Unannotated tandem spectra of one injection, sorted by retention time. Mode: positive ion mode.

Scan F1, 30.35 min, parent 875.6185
221.2201 / 28
265.1983 / 77
285.3155 / 69
309.2902 / 51
329.3089 / 100
353.3295 / 48
397.3306 / 43
441.3906 / 29
485.3751 / 34
529.2634 / 29
637.2896 / 26
679.5225 / 85
787.4802 / 40
831.6371 / 79

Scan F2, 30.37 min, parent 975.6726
265.2425 / 38
309.1930 / 35
341.3270 / 67
353.2156 / 45
385.2567 / 100
397.2235 / 48
441.4838 / 61
485.4053 / 38
529.3334 / 27
573.3121 / 31
723.6061 / 52
843.5861 / 26
887.5517 / 42
931.7454 / 53

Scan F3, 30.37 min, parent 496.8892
177.1469 / 11
199.2370 / 15
221.2658 / 34
229.7547 / 20
243.1728 / 15
251.8691 / 14
265.2767 / 17
273.7815 / 13
341.4076 / 14
355.8286 / 21
370.9455 / 100
385.3507 / 15
453.1044 / 10
488.5392 / 31

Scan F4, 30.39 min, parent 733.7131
155.2021 / 3
169.1118 / 3
173.1200 / 5
183.2310 / 4
197.0687 / 3
339.3026 / 31
355.3756 / 11
357.3308 / 100
358.4407 / 20
435.3952 / 13
453.3658 / 94
454.4487 / 14
635.5215 / 7
636.4502 / 3

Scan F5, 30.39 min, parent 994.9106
265.1936 / 3
309.2938 / 4
341.2905 / 5
353.3242 / 3
385.3086 / 7
397.2255 / 4
441.4484 / 3
485.3744 / 2
529.3755 / 2
723.5505 / 4
975.7348 / 100
976.7382 / 50
977.7217 / 14
978.7607 / 3

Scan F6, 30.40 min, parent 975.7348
309.3634 / 61
341.3432 / 82
353.3911 / 55
385.3892 / 100
397.2523 / 43
441.4026 / 38
485.4177 / 49
529.4588 / 31
617.5051 / 24
649.5322 / 21
723.4836 / 83
843.8892 / 22
887.6702 / 61
931.7009 / 69

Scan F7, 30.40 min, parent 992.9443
265.2346 / 4
309.3482 / 6
353.2675 / 5
385.3246 / 7
397.2504 / 4
441.2301 / 5
485.3506 / 3
573.4003 / 3
723.4946 / 4
887.7734 / 3
973.6704 / 10
975.0617 / 16
975.7318 / 100
976.7131 / 59

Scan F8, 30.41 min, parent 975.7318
221.2704 / 31
265.3040 / 31
309.3757 / 36
341.3096 / 54
353.2670 / 51
385.2505 / 85
397.2277 / 40
441.2603 / 59
485.3423 / 45
529.4586 / 30
573.4433 / 36
723.5585 / 100
887.5659 / 45
931.5388 / 78

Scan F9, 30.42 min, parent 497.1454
133.1108 / 12
177.1669 / 12
199.1517 / 12
221.2727 / 32
229.8092 / 27
243.1988 / 15
265.3011 / 18
341.1391 / 12
355.7500 / 21
370.9370 / 100
378.0267 / 9
385.2680 / 12
476.4037 / 9
488.3602 / 23

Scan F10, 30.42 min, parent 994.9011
265.2527 / 4
309.2097 / 4
341.3304 / 5
353.2798 / 3
385.3009 / 6
397.2449 / 3
441.3469 / 2
529.3936 / 2
723.5975 / 5
931.6454 / 3
975.7989 / 100
976.7673 / 47
977.7053 / 16
978.7266 / 2

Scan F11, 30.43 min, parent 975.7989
265.1634 / 43
309.2528 / 60
341.3569 / 75
353.2759 / 74
385.4156 / 100
397.4298 / 62
441.3762 / 49
485.3156 / 39
529.4389 / 36
667.6301 / 27
723.4123 / 83
843.7186 / 25
887.7141 / 58
931.7458 / 92

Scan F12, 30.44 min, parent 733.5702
155.1589 / 3
169.1614 / 6
173.1286 / 6
183.1055 / 4
211.0448 / 2
339.3115 / 43
340.3423 / 7
355.3015 / 12
357.3569 / 98
435.4056 / 16
453.4113 / 100
454.4936 / 16
635.6195 / 6
636.5689 / 2

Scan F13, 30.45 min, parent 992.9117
221.2009 / 2
265.2139 / 3
309.1861 / 5
341.2762 / 3
353.2382 / 4
385.3832 / 6
397.3693 / 3
441.3109 / 4
529.3766 / 3
573.3770 / 3
723.5701 / 5
973.6451 / 18
975.6369 / 100
976.7825 / 46

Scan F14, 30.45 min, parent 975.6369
221.1745 / 30
265.1195 / 28
309.3173 / 51
341.3817 / 69
353.2797 / 37
385.3700 / 100
397.4069 / 44
441.2615 / 50
485.3390 / 44
529.3441 / 49
573.4324 / 31
723.4160 / 74
887.8142 / 31
931.6609 / 49

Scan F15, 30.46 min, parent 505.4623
356.1066 / 1
362.4186 / 2
370.9515 / 6
372.0186 / 2
400.0673 / 2
488.6992 / 3
496.2072 / 27
496.9432 / 100
497.6063 / 65

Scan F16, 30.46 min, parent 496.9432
177.1995 / 7
199.1367 / 7
243.1393 / 7
251.8355 / 8
265.2254 / 10
309.1285 / 5
341.1970 / 8
353.3071 / 5
356.0210 / 13
362.4159 / 100
370.7615 / 51
385.2640 / 6
476.3286 / 6
488.4538 / 12

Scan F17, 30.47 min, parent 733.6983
155.1877 / 4
169.2066 / 3
172.9147 / 4
183.0681 / 4
197.0496 / 4
211.2098 / 3
339.3655 / 33
340.4189 / 8
355.2036 / 11
357.3392 / 91
435.4684 / 13
453.4059 / 100
454.5136 / 15
635.6946 / 3

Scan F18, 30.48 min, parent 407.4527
360.3672 / 100
388.9889 / 2
405.6973 / 3

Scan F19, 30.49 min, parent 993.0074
265.2401 / 4
309.1905 / 5
341.3444 / 5
353.2552 / 6
385.3394 / 6
397.2896 / 4
441.3120 / 4
485.3102 / 4
529.3782 / 4
723.6042 / 6
973.6457 / 31
974.6816 / 15
975.7308 / 100
976.7530 / 49

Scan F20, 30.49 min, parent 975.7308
309.2975 / 48
341.3143 / 51
353.2188 / 70
385.3074 / 53
397.2233 / 51
441.2577 / 35
485.4031 / 29
529.4001 / 31
573.4889 / 31
617.4526 / 37
723.5750 / 100
887.0645 / 24
887.7515 / 49
931.6486 / 69

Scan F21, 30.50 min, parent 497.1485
133.1320 / 7
177.2034 / 7
221.2744 / 17
229.7509 / 13
243.1422 / 6
265.2735 / 11
273.7950 / 11
309.2096 / 6
356.0136 / 10
362.3974 / 100
370.7707 / 45
385.4426 / 6
399.8185 / 5
488.5412 / 14

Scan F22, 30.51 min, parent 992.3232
221.1365 / 2
265.1595 / 5
309.2280 / 4
341.3625 / 4
353.3214 / 6
397.2985 / 5
441.3745 / 4
485.4877 / 5
529.3865 / 3
723.5764 / 4
973.6284 / 43
974.8150 / 22
975.7786 / 100
976.7476 / 29

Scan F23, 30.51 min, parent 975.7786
221.1407 / 49
265.1453 / 51
341.3827 / 76
353.3607 / 74
385.3115 / 76
397.3745 / 44
441.1712 / 56
485.3679 / 52
529.4123 / 47
573.4553 / 63
723.4297 / 100
724.6245 / 45
887.6581 / 45
931.4937 / 56

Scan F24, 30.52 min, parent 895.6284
733.6246 / 25
734.6605 / 7
775.6102 / 4
839.8642 / 2
841.1010 / 2
841.7195 / 6
842.7094 / 2
859.6967 / 64
860.6727 / 19
875.7022 / 7
876.9119 / 21
877.6768 / 100
878.6812 / 29
893.7234 / 2

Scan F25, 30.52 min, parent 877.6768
435.5316 / 1
453.4435 / 2
597.5136 / 1
731.7035 / 1
733.6146 / 100
734.7226 / 15
775.6300 / 9
776.6583 / 2
839.8002 / 4
840.9366 / 5
841.6241 / 14
842.6346 / 2
859.6583 / 76
860.6042 / 7

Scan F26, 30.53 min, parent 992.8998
265.2165 / 6
309.2718 / 6
341.3578 / 5
353.2359 / 7
385.3443 / 5
397.2345 / 4
441.2877 / 6
485.3791 / 3
723.4962 / 6
931.7209 / 4
973.7053 / 53
974.8875 / 37
975.7107 / 100
976.7922 / 48

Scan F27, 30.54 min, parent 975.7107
221.2008 / 37
265.2176 / 42
309.1363 / 41
353.2408 / 55
383.2960 / 27
397.4656 / 43
441.4269 / 29
485.3681 / 28
529.2978 / 42
723.5292 / 100
724.5965 / 23
887.6417 / 38
929.8058 / 31
931.6019 / 23

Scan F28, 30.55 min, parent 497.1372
133.1101 / 11
177.1393 / 11
221.2449 / 31
229.7632 / 26
251.8129 / 17
265.1539 / 11
273.8062 / 20
287.2642 / 8
353.2924 / 9
355.9525 / 16
370.9334 / 100
474.8189 / 8
487.4682 / 11
488.4174 / 19

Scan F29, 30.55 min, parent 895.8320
733.6301 / 20
734.5965 / 7
775.7116 / 3
776.6871 / 2
839.8584 / 2
841.0610 / 3
841.7261 / 5
842.7233 / 2
859.6965 / 61
860.6995 / 27
875.6210 / 5
876.7449 / 13
877.6286 / 100
878.6167 / 40

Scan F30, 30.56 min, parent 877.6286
357.3848 / 2
453.3806 / 3
731.6576 / 2
733.6889 / 100
734.7509 / 20
775.6680 / 12
776.6876 / 3
839.7994 / 4
841.0278 / 6
841.7543 / 17
842.6634 / 4
857.7153 / 2
859.6227 / 84
860.7692 / 13

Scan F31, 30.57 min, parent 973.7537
221.2669 / 47
265.2822 / 32
309.2815 / 61
339.3116 / 60
353.3832 / 38
383.3828 / 52
397.2494 / 48
441.4412 / 66
485.4257 / 50
617.3708 / 30
723.5654 / 100
841.8029 / 34
885.7106 / 70
929.8352 / 80

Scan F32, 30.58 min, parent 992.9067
265.2805 / 7
309.2394 / 9
341.3761 / 4
353.2042 / 5
385.3687 / 5
397.3196 / 6
441.3349 / 5
485.3810 / 6
573.3798 / 5
723.5312 / 8
973.7224 / 100
974.9011 / 65
975.7801 / 96
976.7928 / 44

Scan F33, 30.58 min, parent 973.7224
221.2455 / 29
309.2498 / 61
339.2880 / 89
353.2324 / 59
383.3868 / 59
441.2551 / 73
485.3641 / 57
529.4403 / 30
577.4651 / 32
603.3561 / 37
723.5010 / 100
724.5602 / 36
841.5178 / 45
929.7034 / 73

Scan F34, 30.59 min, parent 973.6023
265.2487 / 64
267.1924 / 43
309.1342 / 59
353.2741 / 59
383.3605 / 68
397.4412 / 61
441.4661 / 57
485.2256 / 42
559.3195 / 43
691.4407 / 36
723.5386 / 100
797.6462 / 38
885.5729 / 77
929.7953 / 58

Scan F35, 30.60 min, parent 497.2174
133.1462 / 10
177.1733 / 10
199.2280 / 13
207.8245 / 9
221.2245 / 25
243.2989 / 9
251.7613 / 13
265.2332 / 8
273.7848 / 12
362.4026 / 100
363.3961 / 7
370.8987 / 79
487.3522 / 10
488.2225 / 12

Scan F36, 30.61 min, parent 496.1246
133.1589 / 9
177.1366 / 12
199.2364 / 7
207.7835 / 7
221.2177 / 25
243.3075 / 11
265.2238 / 19
353.2584 / 7
355.8626 / 7
362.2208 / 100
362.9235 / 34
370.9314 / 91
459.4042 / 5
487.4414 / 9

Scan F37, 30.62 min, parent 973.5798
265.3338 / 37
309.2510 / 54
339.3204 / 64
353.3326 / 52
383.3123 / 37
397.3467 / 32
441.3394 / 41
485.2973 / 36
529.4095 / 43
573.4495 / 40
723.5483 / 100
885.5472 / 55
929.6182 / 63
930.7254 / 32

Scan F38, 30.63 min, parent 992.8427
221.2056 / 4
265.2079 / 6
309.2921 / 7
339.3005 / 4
353.2962 / 5
383.3218 / 4
397.2405 / 4
441.3492 / 5
485.4028 / 5
723.5359 / 6
973.7625 / 100
974.8701 / 65
975.7498 / 54
976.6792 / 23

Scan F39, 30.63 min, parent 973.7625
221.2134 / 33
265.2397 / 46
309.1869 / 41
339.4180 / 52
353.3300 / 33
383.3248 / 60
397.3130 / 42
441.4241 / 63
485.3881 / 45
573.3501 / 43
661.3898 / 40
723.5370 / 100
885.6910 / 47
929.7795 / 34

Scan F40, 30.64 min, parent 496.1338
177.2038 / 8
199.0992 / 7
221.2720 / 23
243.1335 / 7
251.7671 / 12
265.1917 / 10
273.7095 / 9
295.7469 / 4
353.2997 / 4
354.8000 / 5
362.4214 / 100
370.9072 / 66
476.4098 / 4
487.4819 / 5

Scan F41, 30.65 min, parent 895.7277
733.6342 / 24
734.7610 / 6
775.6694 / 4
839.7329 / 5
840.9927 / 4
841.7239 / 6
842.7465 / 2
859.6894 / 68
860.6393 / 20
875.6702 / 10
876.9836 / 22
877.6446 / 100
878.6232 / 30
893.7320 / 2

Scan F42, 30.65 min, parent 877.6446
357.3226 / 2
453.3893 / 2
731.7890 / 4
733.1308 / 10
733.7410 / 100
734.7206 / 17
775.7020 / 10
803.7854 / 2
839.6902 / 7
840.9590 / 9
841.6629 / 16
842.6876 / 3
859.6768 / 90
860.7823 / 8

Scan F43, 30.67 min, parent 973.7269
295.3017 / 27
309.3210 / 47
339.4029 / 69
353.2535 / 54
383.2618 / 62
441.3867 / 44
485.4951 / 29
529.4066 / 32
617.4359 / 35
691.6425 / 32
723.5724 / 100
724.5914 / 25
885.7910 / 83
929.8000 / 92

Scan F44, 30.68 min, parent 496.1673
133.1361 / 11
177.1945 / 9
199.1254 / 16
243.1493 / 16
251.8448 / 17
265.2795 / 17
274.3086 / 7
309.2074 / 9
354.6865 / 8
355.6660 / 11
370.8096 / 100
371.4159 / 39
476.4568 / 9
487.5235 / 10

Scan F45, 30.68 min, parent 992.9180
265.3004 / 4
309.3272 / 5
339.1936 / 5
353.2767 / 5
383.2913 / 4
397.3544 / 5
441.2471 / 4
485.3675 / 3
529.3428 / 4
723.4270 / 5
973.7458 / 100
974.7348 / 49
975.6686 / 42
976.6963 / 13

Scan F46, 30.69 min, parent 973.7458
265.1892 / 32
309.3486 / 27
339.4090 / 47
353.2647 / 29
383.3171 / 48
397.3276 / 26
441.4185 / 22
661.5323 / 20
709.6066 / 22
723.6226 / 100
841.7415 / 22
885.7946 / 43
886.8091 / 18
929.8394 / 41

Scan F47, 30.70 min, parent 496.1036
177.1464 / 12
199.1330 / 8
243.1798 / 7
251.8069 / 11
265.3196 / 12
309.2870 / 6
354.8084 / 7
362.4115 / 100
363.4138 / 5
370.8940 / 88
383.4418 / 4
474.1920 / 5
476.3169 / 4
487.5824 / 7

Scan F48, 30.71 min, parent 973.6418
265.3072 / 49
309.2451 / 45
339.3743 / 66
353.3015 / 49
383.3223 / 100
397.2758 / 37
441.3499 / 45
485.4286 / 56
529.4749 / 48
723.5281 / 82
724.5701 / 39
885.7136 / 62
886.6689 / 43
929.8566 / 79

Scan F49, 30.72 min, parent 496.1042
133.1326 / 6
177.2146 / 7
199.1650 / 10
221.2641 / 26
243.1474 / 8
251.7513 / 12
265.1923 / 12
295.7497 / 4
354.7053 / 7
355.6549 / 4
362.4270 / 100
370.9352 / 85
476.3769 / 6
487.5565 / 7

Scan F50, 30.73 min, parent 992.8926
221.2753 / 2
265.2350 / 4
309.2770 / 4
353.2538 / 4
383.2292 / 3
397.3016 / 4
441.3890 / 5
485.3927 / 4
529.4741 / 2
723.5354 / 4
973.7659 / 100
974.7027 / 47
975.7490 / 34
976.7122 / 9

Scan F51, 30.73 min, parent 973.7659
265.2650 / 56
309.2781 / 57
339.3060 / 67
353.2979 / 40
383.2170 / 46
397.3752 / 47
441.3849 / 70
485.4105 / 46
529.3961 / 33
573.2999 / 30
723.5974 / 100
797.6087 / 31
885.8741 / 30
929.7255 / 96

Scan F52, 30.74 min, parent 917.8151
457.3994 / 22
637.6381 / 14
675.8423 / 69
676.8342 / 27
755.8568 / 58
756.7966 / 18
881.8196 / 71
882.7927 / 30
897.6940 / 17
899.7569 / 100
900.7861 / 47
901.9025 / 12
915.8423 / 32
917.8027 / 23

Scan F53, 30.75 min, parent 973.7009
221.0997 / 30
309.3172 / 54
339.2870 / 73
353.2761 / 44
383.4365 / 65
397.3251 / 41
441.4690 / 52
485.4218 / 37
529.4336 / 66
617.3838 / 50
723.5717 / 100
841.6781 / 35
885.7313 / 59
929.7579 / 69

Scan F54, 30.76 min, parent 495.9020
133.1644 / 5
177.0787 / 7
199.2279 / 4
221.1858 / 18
229.7901 / 18
243.2961 / 8
265.2277 / 11
273.8431 / 11
295.7256 / 4
362.4147 / 100
363.3276 / 5
370.9373 / 73
474.3567 / 4
487.5092 / 5

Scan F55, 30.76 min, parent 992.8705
221.2774 / 3
265.0950 / 5
309.2877 / 4
339.3161 / 4
353.2972 / 4
383.3312 / 4
397.3754 / 4
441.4378 / 3
485.4064 / 3
723.6160 / 4
973.6157 / 100
974.7307 / 54
975.7285 / 31
976.7665 / 8

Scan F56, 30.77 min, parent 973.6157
221.2249 / 38
265.1981 / 31
309.3012 / 66
339.3029 / 97
353.1185 / 40
383.4376 / 100
397.2559 / 46
441.4071 / 37
485.4228 / 55
529.4094 / 46
647.5081 / 34
723.4931 / 91
885.6335 / 46
929.6373 / 72

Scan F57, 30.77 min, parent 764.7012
197.1769 / 5
378.3541 / 6
379.3140 / 7
406.4310 / 13
677.7364 / 12
695.6227 / 20
696.7639 / 9
728.7169 / 8
729.7236 / 11
730.7628 / 8
746.6850 / 96
747.7014 / 100
748.7543 / 58
749.7723 / 17

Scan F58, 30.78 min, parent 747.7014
659.1733 / 3
660.7534 / 2
675.7067 / 6
676.7390 / 3
677.6901 / 10
678.7404 / 6
679.9261 / 2
702.8948 / 3
703.8273 / 2
728.7790 / 27
729.8095 / 100
730.7001 / 48
731.8260 / 22
745.6760 / 2

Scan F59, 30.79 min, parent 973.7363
265.1211 / 51
309.2516 / 62
339.2497 / 71
353.2971 / 38
383.3304 / 74
397.3334 / 51
441.4607 / 48
485.3726 / 37
529.4272 / 29
573.4874 / 53
723.5660 / 100
885.7044 / 70
929.7315 / 74
930.8225 / 46

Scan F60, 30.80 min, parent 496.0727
133.1281 / 7
177.2107 / 8
199.2107 / 8
221.2469 / 21
229.7673 / 23
243.1990 / 6
251.8481 / 8
265.1282 / 8
273.8220 / 13
353.2104 / 7
354.9900 / 6
362.4228 / 100
370.8005 / 58
487.4680 / 7

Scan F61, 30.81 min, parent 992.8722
221.2558 / 3
265.2533 / 3
309.2987 / 4
339.3035 / 5
353.3290 / 4
383.2573 / 4
397.3134 / 3
441.2192 / 4
573.4195 / 2
723.4850 / 4
973.6140 / 100
974.6691 / 51
975.6516 / 26
976.6923 / 8

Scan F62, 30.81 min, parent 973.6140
221.1210 / 33
265.2858 / 36
309.3273 / 68
339.4186 / 52
353.2899 / 52
383.3374 / 51
397.3326 / 56
441.4012 / 69
485.4103 / 74
529.3586 / 41
573.3911 / 42
723.4276 / 100
885.6555 / 70
929.6525 / 69

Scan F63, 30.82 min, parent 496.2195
133.1205 / 12
177.1631 / 13
229.7727 / 36
243.1853 / 9
265.2725 / 16
273.7693 / 25
355.0730 / 14
370.7594 / 100
371.4308 / 51
476.4046 / 12
477.3404 / 8
479.3931 / 13
487.4839 / 11
494.3471 / 10

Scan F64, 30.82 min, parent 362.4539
89.0634 / 37
133.1749 / 35
134.1090 / 3
155.1153 / 25
194.9990 / 6
200.1578 / 3
221.0777 / 100
221.9138 / 33
243.2074 / 60
244.1862 / 5
287.2951 / 5
309.2476 / 5
318.2259 / 16
319.0262 / 14

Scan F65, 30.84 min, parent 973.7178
309.3417 / 87
339.4001 / 100
353.0649 / 59
383.3533 / 88
397.4022 / 77
441.3915 / 68
485.3626 / 67
529.3359 / 56
573.4129 / 44
617.3046 / 55
661.5568 / 45
723.5613 / 99
885.7128 / 57
929.7378 / 79

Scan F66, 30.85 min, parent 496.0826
133.1710 / 7
177.1540 / 6
199.2309 / 7
221.2370 / 24
251.8620 / 9
265.2437 / 9
295.6795 / 3
353.2290 / 4
354.9495 / 8
362.3734 / 100
363.3883 / 5
370.7343 / 51
371.4354 / 21
487.5364 / 6

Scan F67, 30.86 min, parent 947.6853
265.2956 / 51
309.3530 / 90
313.2474 / 80
353.3166 / 57
357.2068 / 89
397.3770 / 51
441.3765 / 41
485.3579 / 52
529.3939 / 30
573.3843 / 32
617.3698 / 29
723.5344 / 100
859.6875 / 88
903.7209 / 64

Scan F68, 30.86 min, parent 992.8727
265.2263 / 4
309.2112 / 5
339.3617 / 5
353.2336 / 4
383.3931 / 4
397.2830 / 3
441.3441 / 3
485.4553 / 3
573.4520 / 3
723.6038 / 4
973.7034 / 100
974.6961 / 53
975.7569 / 24
976.7859 / 6

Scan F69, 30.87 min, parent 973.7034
221.2657 / 33
265.2423 / 46
309.3306 / 64
339.3053 / 82
353.3900 / 71
383.3501 / 78
397.2689 / 50
441.4315 / 53
485.3916 / 51
529.4072 / 31
573.5511 / 39
723.4734 / 100
885.6050 / 74
929.6692 / 76

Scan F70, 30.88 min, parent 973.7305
265.2365 / 35
309.3317 / 40
339.2544 / 56
353.3074 / 33
383.1953 / 47
397.3035 / 50
441.3489 / 35
485.4036 / 44
515.6035 / 26
529.3875 / 37
573.4312 / 37
723.4778 / 100
885.6397 / 37
929.6890 / 33

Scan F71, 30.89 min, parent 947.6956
265.1815 / 90
309.2722 / 91
313.3423 / 94
353.2245 / 65
357.2433 / 100
397.4530 / 62
441.3892 / 81
485.4383 / 38
529.3796 / 37
595.6496 / 40
723.5822 / 99
815.5671 / 34
859.6151 / 63
903.7159 / 54

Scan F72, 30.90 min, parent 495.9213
177.2094 / 10
199.1180 / 7
207.7557 / 6
221.2711 / 33
229.7762 / 29
243.1491 / 10
251.7646 / 10
265.2669 / 14
295.7311 / 5
309.1966 / 7
339.2994 / 6
354.7701 / 9
370.9114 / 100
487.2603 / 6

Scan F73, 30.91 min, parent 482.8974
133.1352 / 10
221.2706 / 14
229.8723 / 12
243.1316 / 10
265.2089 / 12
273.7141 / 7
313.3648 / 9
319.9437 / 7
341.9087 / 19
357.2851 / 7
362.4118 / 100
370.9142 / 52
460.9510 / 8
474.4771 / 16

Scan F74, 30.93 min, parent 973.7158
221.2669 / 29
265.2705 / 55
309.2641 / 70
339.1677 / 45
353.3566 / 65
383.2927 / 69
397.1944 / 51
441.2726 / 28
485.3255 / 44
573.5405 / 34
723.4802 / 100
885.5823 / 63
886.6988 / 31
929.6293 / 86

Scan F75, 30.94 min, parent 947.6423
221.1789 / 32
265.1124 / 41
309.1744 / 56
313.3294 / 55
353.2881 / 40
357.3793 / 100
397.2979 / 51
441.2930 / 45
485.4427 / 32
573.3940 / 39
723.5063 / 87
859.6790 / 48
903.7507 / 52
929.5709 / 29

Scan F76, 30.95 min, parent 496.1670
133.1103 / 7
177.1144 / 7
207.8224 / 8
221.1656 / 16
243.1979 / 6
251.7773 / 11
265.1553 / 9
273.7681 / 16
309.3067 / 4
339.3187 / 4
354.9602 / 7
362.3836 / 100
370.8784 / 75
487.4630 / 7

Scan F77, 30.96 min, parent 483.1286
177.1997 / 7
207.7585 / 5
251.7396 / 10
265.2303 / 9
273.7090 / 7
309.3593 / 5
319.7611 / 6
341.9470 / 15
357.2543 / 9
362.4269 / 100
370.9229 / 55
459.4087 / 6
460.8141 / 7
474.4029 / 19

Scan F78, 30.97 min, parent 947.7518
265.2452 / 40
309.3008 / 51
313.2733 / 76
353.3454 / 56
357.1839 / 100
397.3024 / 45
441.2177 / 51
485.1904 / 52
573.4451 / 50
617.4669 / 31
723.5682 / 88
859.5651 / 61
860.7459 / 31
903.6006 / 68

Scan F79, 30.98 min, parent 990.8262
265.2483 / 4
309.2274 / 5
353.3118 / 4
383.3366 / 4
441.3231 / 3
485.3475 / 4
529.4463 / 3
723.4609 / 4
929.7144 / 3
971.6039 / 5
973.1870 / 10
973.8015 / 100
974.7757 / 49
988.7545 / 3

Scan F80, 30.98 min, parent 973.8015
265.2423 / 32
309.1621 / 67
353.3644 / 52
383.2958 / 45
397.2437 / 57
441.3432 / 63
485.4305 / 48
529.3322 / 36
723.4818 / 100
724.6419 / 33
841.6663 / 40
885.6434 / 43
929.6984 / 82
930.7432 / 36

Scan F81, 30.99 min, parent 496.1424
133.1594 / 7
177.1180 / 6
199.1274 / 7
221.2121 / 25
243.2744 / 9
251.7311 / 11
265.1909 / 7
273.7788 / 12
354.7923 / 5
362.4250 / 100
363.3976 / 6
370.7411 / 54
371.3443 / 20
487.5350 / 7

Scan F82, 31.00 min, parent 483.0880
133.1560 / 8
177.1813 / 8
207.7831 / 7
221.2752 / 21
229.7972 / 12
243.2090 / 8
265.2111 / 7
313.3576 / 7
341.9549 / 15
357.2852 / 8
362.4238 / 100
363.6504 / 14
370.9528 / 56
474.5178 / 19

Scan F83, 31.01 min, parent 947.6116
265.2155 / 48
309.3311 / 81
313.3086 / 73
353.2795 / 59
357.2899 / 100
397.3388 / 74
441.4050 / 46
485.3270 / 52
529.3317 / 39
573.4184 / 38
723.5358 / 98
771.7855 / 36
859.5563 / 63
903.6304 / 86

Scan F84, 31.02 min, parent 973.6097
265.2250 / 60
309.1523 / 68
339.4100 / 45
353.1508 / 45
383.2235 / 75
397.3638 / 57
485.4241 / 68
573.3284 / 44
617.3511 / 37
723.5410 / 100
841.5212 / 41
885.7491 / 78
929.6104 / 72
930.6147 / 36

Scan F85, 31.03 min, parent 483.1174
133.1102 / 9
177.1376 / 7
221.2216 / 17
243.2619 / 8
251.7527 / 10
265.1755 / 7
273.8295 / 10
313.3285 / 10
319.6524 / 7
341.9510 / 16
357.3035 / 9
362.4035 / 100
370.7306 / 48
474.4892 / 19

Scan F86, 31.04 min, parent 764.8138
197.1691 / 5
214.2122 / 18
406.4067 / 5
677.7390 / 12
678.6420 / 6
695.6259 / 19
696.7759 / 9
728.7366 / 9
729.7437 / 12
730.7807 / 7
746.7108 / 89
747.7109 / 100
748.8027 / 49
749.7304 / 10

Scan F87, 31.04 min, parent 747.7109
660.7932 / 4
675.6638 / 9
676.5825 / 3
677.6351 / 11
678.7191 / 5
702.6612 / 4
703.7321 / 2
711.8796 / 2
728.6546 / 33
729.7252 / 100
730.7891 / 54
731.8056 / 13
745.9847 / 2
747.7122 / 23

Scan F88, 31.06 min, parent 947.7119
221.1905 / 36
265.2263 / 66
309.3071 / 56
313.3592 / 81
353.3747 / 50
357.2495 / 100
397.4186 / 63
441.2640 / 45
485.3441 / 65
529.3018 / 32
573.2606 / 35
723.5872 / 76
859.6252 / 73
903.7063 / 64

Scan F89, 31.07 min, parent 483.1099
133.1135 / 12
199.2513 / 11
221.2249 / 22
251.7743 / 14
265.2197 / 13
313.3550 / 10
341.9547 / 19
357.3338 / 10
362.2361 / 100
362.9566 / 34
370.7401 / 55
371.4386 / 24
460.7933 / 10
474.5363 / 21

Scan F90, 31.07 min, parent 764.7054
197.1653 / 4
214.2115 / 15
406.4184 / 4
677.6154 / 9
678.6351 / 5
695.6747 / 22
696.7411 / 10
728.7186 / 10
729.7565 / 12
730.7121 / 5
746.7366 / 94
747.6511 / 100
748.7183 / 46
749.7936 / 6

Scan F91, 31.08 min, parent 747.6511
657.6131 / 2
659.7572 / 2
660.7458 / 2
675.6850 / 5
676.7491 / 3
677.6562 / 10
678.7071 / 6
684.8242 / 2
703.8986 / 2
711.8834 / 2
728.7329 / 34
729.7768 / 100
730.7215 / 45
731.8499 / 12

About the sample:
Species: Halalkaliarchaeum desulfuricum
Acquired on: LTQ XL
Material: archaeal biomass lipid extract
Setting: hypersaline lake isolate
Title: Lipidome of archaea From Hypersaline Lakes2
